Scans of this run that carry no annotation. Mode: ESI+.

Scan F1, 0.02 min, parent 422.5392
{131.002, 423}
{149.012, 999}
{167.022, 343}
{377.015, 130}

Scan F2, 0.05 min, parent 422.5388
{112.988, 173}
{131.004, 454}
{149.011, 999}
{167.024, 310}

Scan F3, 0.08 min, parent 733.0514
{115.036, 88}
{131.001, 223}
{149.011, 298}
{167.022, 159}
{377.017, 518}
{378.016, 51}
{386.017, 102}
{397.030, 96}
{602.021, 77}
{603.008, 50}
{622.029, 999}
{623.030, 187}
{644.010, 550}
{645.016, 68}

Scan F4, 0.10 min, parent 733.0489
{131.001, 234}
{149.013, 353}
{167.022, 191}
{377.018, 483}
{386.022, 92}
{602.023, 98}
{622.027, 999}
{623.031, 121}
{624.033, 69}
{644.007, 702}
{645.000, 63}

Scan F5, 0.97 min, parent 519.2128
{144.077, 33}
{146.060, 146}
{159.090, 29}
{188.070, 999}
{189.074, 98}
{205.058, 26}
{205.098, 220}

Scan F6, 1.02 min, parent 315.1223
{105.033, 305}
{116.071, 53}
{131.000, 32}
{135.045, 93}
{145.029, 62}
{147.045, 53}
{149.010, 65}
{149.059, 999}
{150.063, 78}
{158.087, 30}
{163.040, 288}
{183.024, 27}
{193.048, 27}

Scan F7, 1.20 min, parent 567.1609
{187.028, 95}
{189.044, 58}
{191.025, 56}
{205.005, 77}
{205.038, 143}
{209.036, 61}
{215.022, 273}
{219.018, 63}
{223.009, 49}
{231.054, 128}
{233.034, 605}
{249.062, 43}
{251.044, 999}
{252.048, 51}
{269.056, 159}
{273.067, 63}
{275.045, 207}
{285.098, 53}
{287.086, 83}
{293.054, 266}
{303.051, 68}
{305.090, 131}
{307.074, 54}
{311.080, 66}
{317.055, 45}
{319.072, 58}
{329.092, 252}
{331.076, 81}
{345.053, 70}
{347.100, 321}
{348.103, 63}
{349.080, 400}
{363.059, 143}
{373.082, 156}
{391.091, 602}
{392.091, 145}

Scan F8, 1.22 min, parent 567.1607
{163.042, 47}
{169.017, 48}
{186.991, 42}
{187.030, 128}
{205.003, 41}
{205.039, 212}
{209.035, 141}
{215.023, 170}
{223.052, 81}
{231.054, 107}
{233.034, 641}
{234.038, 66}
{235.041, 48}
{251.044, 999}
{252.050, 80}
{269.053, 112}
{275.045, 194}
{287.083, 85}
{289.058, 65}
{293.052, 221}
{301.060, 75}
{305.095, 103}
{307.067, 51}
{317.023, 65}
{319.108, 49}
{329.093, 284}
{331.068, 136}
{345.051, 45}
{347.102, 235}
{348.110, 75}
{349.082, 549}
{350.084, 67}
{363.059, 203}
{373.083, 93}
{391.090, 752}
{392.094, 149}

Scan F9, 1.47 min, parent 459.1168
{131.004, 84}
{149.015, 63}
{169.046, 70}
{185.012, 295}
{193.002, 54}
{203.023, 387}
{221.033, 811}
{222.036, 108}
{231.018, 55}
{239.044, 126}
{249.027, 80}
{253.084, 60}
{257.039, 99}
{277.060, 999}
{278.065, 90}

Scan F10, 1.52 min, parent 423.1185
{131.000, 47}
{149.010, 83}
{150.011, 24}
{167.023, 51}
{174.989, 30}
{177.043, 26}
{185.013, 240}
{193.003, 59}
{203.024, 555}
{204.026, 40}
{221.034, 999}
{222.036, 56}
{231.018, 22}
{239.043, 167}
{249.028, 82}
{267.041, 35}
{277.060, 820}
{278.064, 82}
{295.069, 43}
{331.069, 108}
{349.081, 53}

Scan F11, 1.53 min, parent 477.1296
{127.039, 21}
{147.045, 24}
{164.985, 56}
{174.989, 32}
{185.012, 179}
{193.006, 27}
{203.023, 586}
{204.023, 30}
{221.033, 999}
{222.039, 48}
{223.039, 23}
{236.986, 32}
{239.044, 186}
{254.995, 40}
{293.031, 37}
{303.041, 42}
{311.023, 36}
{317.057, 33}
{329.032, 98}
{330.036, 26}
{331.019, 47}
{331.070, 467}
{332.072, 97}
{349.079, 236}
{350.081, 43}
{383.049, 22}

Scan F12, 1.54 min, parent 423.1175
{131.004, 41}
{147.043, 26}
{149.008, 69}
{156.985, 23}
{167.023, 41}
{174.992, 32}
{185.013, 135}
{193.001, 67}
{203.024, 523}
{221.033, 999}
{222.036, 33}
{239.045, 156}
{249.027, 61}
{277.060, 644}
{278.062, 81}
{295.071, 25}
{331.073, 108}
{349.082, 35}

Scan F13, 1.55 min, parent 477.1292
{156.980, 32}
{164.983, 64}
{174.987, 49}
{185.012, 164}
{193.010, 57}
{202.986, 22}
{203.021, 583}
{204.026, 63}
{211.014, 20}
{221.034, 999}
{222.036, 66}
{236.982, 35}
{239.043, 163}
{246.992, 25}
{254.999, 35}
{262.136, 24}
{293.035, 54}
{303.037, 35}
{311.025, 94}
{329.033, 138}
{331.071, 445}
{332.074, 83}
{349.080, 209}
{350.084, 35}

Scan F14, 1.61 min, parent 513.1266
{139.039, 62}
{185.013, 171}
{203.023, 543}
{204.026, 23}
{221.033, 999}
{222.035, 120}
{239.042, 184}
{249.024, 30}
{255.000, 33}
{257.036, 29}
{277.061, 302}
{278.059, 31}
{291.087, 27}
{295.072, 24}
{303.039, 37}
{311.022, 45}
{329.033, 120}
{331.070, 556}
{332.071, 46}
{333.082, 26}
{337.104, 90}
{349.083, 300}
{358.994, 24}
{365.138, 30}
{367.071, 48}

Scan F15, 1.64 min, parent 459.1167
{123.047, 42}
{149.014, 63}
{159.036, 43}
{167.022, 45}
{169.029, 35}
{169.047, 44}
{185.011, 204}
{193.045, 57}
{203.024, 369}
{207.085, 43}
{217.066, 44}
{221.033, 642}
{222.040, 71}
{231.021, 35}
{235.070, 36}
{239.044, 160}
{240.050, 36}
{249.031, 63}
{253.086, 45}
{265.146, 48}
{267.037, 54}
{277.059, 999}
{278.065, 95}
{279.056, 50}
{295.067, 49}

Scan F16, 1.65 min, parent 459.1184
{149.013, 60}
{151.019, 40}
{167.024, 58}
{174.991, 47}
{179.029, 46}
{185.012, 159}
{193.043, 41}
{203.023, 387}
{207.084, 42}
{221.033, 718}
{222.038, 46}
{229.120, 52}
{239.044, 133}
{247.131, 40}
{249.030, 97}
{253.089, 44}
{257.033, 76}
{265.144, 81}
{267.039, 74}
{277.061, 999}
{278.065, 97}
{367.064, 35}

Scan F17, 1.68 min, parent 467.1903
{123.041, 55}
{139.037, 81}
{221.039, 55}
{245.061, 68}
{259.061, 70}
{263.075, 104}
{281.079, 112}
{287.128, 60}
{303.049, 325}
{304.057, 96}
{467.189, 999}

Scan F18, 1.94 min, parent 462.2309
{135.074, 31}
{175.077, 24}
{183.112, 23}
{187.111, 23}
{199.112, 26}
{217.122, 39}
{221.030, 32}
{231.112, 51}
{243.084, 999}
{244.085, 79}
{247.132, 100}
{265.144, 134}
{303.051, 91}

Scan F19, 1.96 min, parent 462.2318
{135.079, 31}
{173.133, 32}
{177.056, 24}
{203.105, 26}
{211.110, 23}
{217.121, 24}
{229.125, 43}
{231.113, 25}
{243.084, 999}
{244.085, 63}
{247.132, 53}
{265.141, 51}
{303.049, 182}

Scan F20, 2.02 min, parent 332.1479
{105.034, 200}
{128.105, 28}
{135.078, 27}
{139.037, 37}
{149.059, 999}
{150.064, 158}
{164.108, 82}
{177.005, 41}
{206.071, 33}
{210.114, 56}
{242.083, 37}
{251.092, 39}
{272.149, 99}

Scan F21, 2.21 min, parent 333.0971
{105.034, 171}
{123.038, 23}
{128.106, 33}
{139.040, 35}
{148.076, 24}
{149.060, 999}
{150.064, 45}
{151.062, 26}
{163.040, 24}
{164.108, 112}
{207.061, 30}
{210.110, 73}
{215.038, 29}
{238.143, 32}
{272.150, 127}
{300.144, 37}

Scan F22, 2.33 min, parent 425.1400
{131.002, 311}
{149.012, 387}
{152.993, 110}
{167.021, 218}
{221.033, 236}
{425.141, 999}

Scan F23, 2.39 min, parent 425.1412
{91.056, 84}
{131.001, 441}
{149.012, 341}
{167.023, 213}
{203.024, 122}
{203.105, 78}
{221.034, 213}
{225.026, 81}
{277.062, 119}
{393.980, 78}
{425.143, 999}

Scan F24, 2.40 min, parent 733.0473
{130.999, 318}
{149.010, 304}
{167.020, 213}
{377.016, 448}
{386.016, 88}
{602.033, 91}
{622.024, 963}
{623.040, 113}
{640.999, 126}
{644.008, 999}
{645.010, 143}

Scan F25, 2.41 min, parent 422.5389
{91.055, 240}
{112.994, 205}
{131.000, 999}
{149.012, 846}
{167.022, 330}
{180.991, 201}
{203.021, 305}
{221.032, 378}

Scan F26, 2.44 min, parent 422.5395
{91.054, 305}
{131.001, 999}
{133.050, 224}
{149.013, 869}
{167.021, 553}
{203.024, 432}
{221.034, 614}
{277.058, 444}

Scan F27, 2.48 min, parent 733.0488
{115.039, 112}
{131.001, 130}
{149.011, 363}
{167.023, 162}
{377.016, 392}
{621.973, 94}
{622.034, 897}
{623.036, 121}
{644.011, 999}

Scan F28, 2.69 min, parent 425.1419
{131.000, 128}
{149.012, 170}
{167.024, 70}
{203.023, 49}
{221.027, 34}
{293.097, 53}
{415.973, 38}
{425.141, 999}

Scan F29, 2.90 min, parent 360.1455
{105.035, 132}
{123.042, 178}
{147.043, 108}
{161.057, 46}
{163.075, 338}
{165.053, 119}
{173.059, 56}
{179.071, 79}
{190.087, 180}
{191.070, 999}
{192.073, 65}
{208.097, 701}
{209.100, 98}
{219.054, 53}
{325.111, 58}
{343.119, 89}

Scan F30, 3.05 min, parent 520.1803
{123.045, 511}
{147.046, 165}
{177.020, 152}
{191.072, 983}
{192.073, 181}
{205.049, 161}
{219.074, 163}
{219.102, 461}
{230.100, 369}
{247.054, 155}
{321.100, 150}
{337.106, 239}
{343.127, 227}
{350.124, 459}
{368.136, 942}
{502.174, 752}
{503.174, 198}
{520.179, 999}

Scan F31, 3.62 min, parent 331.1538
{105.034, 237}
{107.048, 54}
{124.022, 76}
{129.071, 64}
{137.062, 184}
{139.040, 75}
{149.059, 999}
{150.065, 72}
{151.039, 65}
{151.074, 150}
{159.093, 74}
{161.062, 58}
{163.077, 82}
{167.070, 73}
{174.069, 96}
{181.050, 55}
{195.081, 117}
{223.072, 93}
{225.093, 81}
{253.053, 59}
{253.086, 150}
{253.120, 126}
{270.090, 62}
{285.111, 86}
{311.054, 100}
{329.062, 59}

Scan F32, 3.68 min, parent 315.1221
{105.034, 276}
{106.037, 44}
{120.082, 21}
{131.001, 50}
{149.013, 28}
{149.059, 999}
{150.062, 138}
{181.066, 23}
{227.072, 34}
{235.084, 37}
{239.087, 42}
{283.107, 31}

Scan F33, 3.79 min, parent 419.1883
{149.024, 135}
{153.017, 59}
{155.072, 41}
{165.057, 41}
{167.068, 147}
{177.055, 45}
{179.034, 145}
{181.049, 391}
{191.065, 55}
{205.049, 52}
{205.086, 65}
{207.065, 228}
{215.067, 74}
{243.067, 73}
{249.110, 49}
{251.091, 999}
{252.096, 141}
{253.097, 57}
{271.058, 41}
{275.092, 134}
{281.084, 53}
{289.069, 37}
{300.064, 55}
{302.078, 42}
{303.087, 140}
{304.094, 52}
{309.075, 114}
{310.078, 48}
{315.085, 369}
{316.087, 53}
{325.069, 56}
{326.074, 66}
{331.082, 86}
{340.095, 119}
{341.098, 58}
{419.194, 54}

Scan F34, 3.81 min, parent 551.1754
{127.040, 24}
{137.059, 55}
{151.039, 225}
{152.042, 25}
{153.056, 20}
{165.054, 176}
{177.055, 95}
{179.034, 39}
{179.070, 22}
{191.069, 24}
{193.087, 25}
{205.049, 22}
{206.056, 28}
{207.065, 124}
{220.073, 28}
{221.081, 999}
{222.084, 143}
{263.093, 44}
{273.076, 91}
{285.076, 39}
{301.070, 154}
{302.075, 33}
{303.046, 26}
{303.086, 25}
{371.114, 29}
{389.124, 41}
{551.173, 40}

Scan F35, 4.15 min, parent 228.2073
{128.061, 60}
{143.086, 38}
{152.062, 238}
{153.069, 259}
{154.073, 98}
{157.064, 339}
{158.081, 36}
{169.066, 60}
{171.083, 176}
{173.044, 37}
{181.065, 999}
{182.068, 99}
{199.074, 122}
{209.059, 297}
{210.062, 74}

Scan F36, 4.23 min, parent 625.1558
{393.970, 21}
{455.987, 21}
{463.104, 101}
{464.107, 27}
{475.993, 23}
{477.988, 42}
{540.006, 106}
{558.017, 42}
{622.029, 999}
{623.032, 212}

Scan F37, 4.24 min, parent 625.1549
{393.970, 22}
{463.103, 40}
{475.994, 25}
{477.989, 42}
{540.007, 110}
{558.016, 41}
{622.029, 999}
{623.032, 201}

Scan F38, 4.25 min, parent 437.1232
{121.026, 82}
{123.045, 331}
{147.042, 144}
{150.050, 44}
{151.040, 47}
{163.043, 50}
{165.020, 51}
{165.055, 79}
{181.050, 201}
{191.001, 45}
{191.033, 999}
{192.037, 88}
{207.063, 88}
{221.044, 47}
{243.067, 188}
{255.066, 50}
{285.078, 110}
{317.043, 55}
{317.067, 80}
{318.074, 53}
{343.086, 70}
{377.100, 70}
{395.114, 117}
{396.116, 57}

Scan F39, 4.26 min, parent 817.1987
{151.037, 41}
{317.103, 27}
{531.091, 134}
{532.096, 36}
{655.145, 999}
{656.152, 342}
{657.151, 99}
{817.197, 236}

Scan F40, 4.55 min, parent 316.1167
{105.033, 378}
{130.999, 32}
{149.059, 999}
{150.063, 114}

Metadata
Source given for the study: food metagenome
Instrument: maXis
Extract: ethanol
Method: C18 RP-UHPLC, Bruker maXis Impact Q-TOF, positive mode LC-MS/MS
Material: food and beverage
Title: Global Foodomics dataset 3500
Keywords: food
Accession: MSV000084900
